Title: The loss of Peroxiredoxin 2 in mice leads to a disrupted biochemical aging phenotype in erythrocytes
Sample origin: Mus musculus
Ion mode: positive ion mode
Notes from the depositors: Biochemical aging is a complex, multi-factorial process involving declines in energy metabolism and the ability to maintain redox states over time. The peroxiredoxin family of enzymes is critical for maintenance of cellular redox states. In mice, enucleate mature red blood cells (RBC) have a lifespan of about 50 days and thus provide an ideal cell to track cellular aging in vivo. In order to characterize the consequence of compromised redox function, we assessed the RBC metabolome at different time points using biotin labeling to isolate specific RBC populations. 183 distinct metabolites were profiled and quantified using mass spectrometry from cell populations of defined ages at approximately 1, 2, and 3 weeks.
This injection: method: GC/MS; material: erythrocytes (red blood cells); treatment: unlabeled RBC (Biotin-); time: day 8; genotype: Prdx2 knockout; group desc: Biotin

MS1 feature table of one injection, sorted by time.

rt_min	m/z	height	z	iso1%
17.87	205.8	2.6e5	-	-
17.87	340.1	1.2e5	-	-
17.87	367.2	8.4e4	-	-
17.88	145.0	6.9e4	-	-
17.88	96.9	8.6e4	-	-
17.89	253.1	1.2e5	-	-
17.89	190.4	1.0e5	-	-
17.89	279.9	1.2e5	-	-
17.89	340.4	1.6e5	-	-
17.89	189.2	7.4e4	-	-
17.89	416.2	6.9e4	-	-
17.90	165.0	9.8e4	-	-
17.90	329.1	9.6e4	-	-
17.90	295.1	8.8e4	-	-
17.90	179.1	9.7e4	-	-
17.90	163.0	8.7e4	-	-
17.91	134.1	9.5e4	-	-
17.91	95.1	8.7e4	-	-
17.91	72.0	1.5e5	-	-
17.91	239.3	8.4e4	-	-
17.91	399.2	8.0e4	-	-
17.91	367.4	6.9e4	-	-
17.91	204.7	1.7e5	-	-
17.91	119.1	1.1e5	-	-
17.91	96.9	9.2e4	-	-
17.92	489.1	1.0e5	-	-
17.92	115.0	7.7e4	-	-
17.93	251.1	1.7e5	-	-
17.93	340.0	9.7e4	-	-
17.93	431.2	8.8e4	-	-
17.93	103.0	1.1e5	-	-
17.93	192.4	1.3e5	-	-
17.93	279.4	8.4e4	-	-
17.94	339.0	6.7e4	-	-
17.94	176.0	9.4e4	-	-
17.94	203.3	8.8e4	-	-
17.94	344.0	8.0e4	1	34
17.94	134.0	6.6e4	-	-
17.95	195.1	7.5e4	-	-
17.96	293.1	7.3e4	-	-
17.96	400.2	6.9e4	-	-
17.96	190.5	1.9e5	-	-
17.96	91.1	6.9e4	-	-
17.97	269.2	7.4e4	-	-
17.97	202.9	7.4e4	-	-
17.97	324.4	7.0e4	-	-
17.98	311.1	7.5e4	-	-
17.98	146.5	1.4e5	-	-
17.98	219.1	8.1e4	-	-
17.98	428.6	7.7e4	-	-
17.98	250.2	7.6e4	-	-
17.98	145.2	8.3e4	-	-
17.99	265.5	7.7e4	-	-
17.99	119.2	8.2e4	-	-
18.00	95.7	2.0e5	-	-
18.00	132.3	9.0e4	-	-
18.00	197.1	1.3e5	-	-
18.00	248.7	7.9e4	-	-
18.01	162.8	8.4e4	-	-
18.01	87.1	7.2e4	-	-
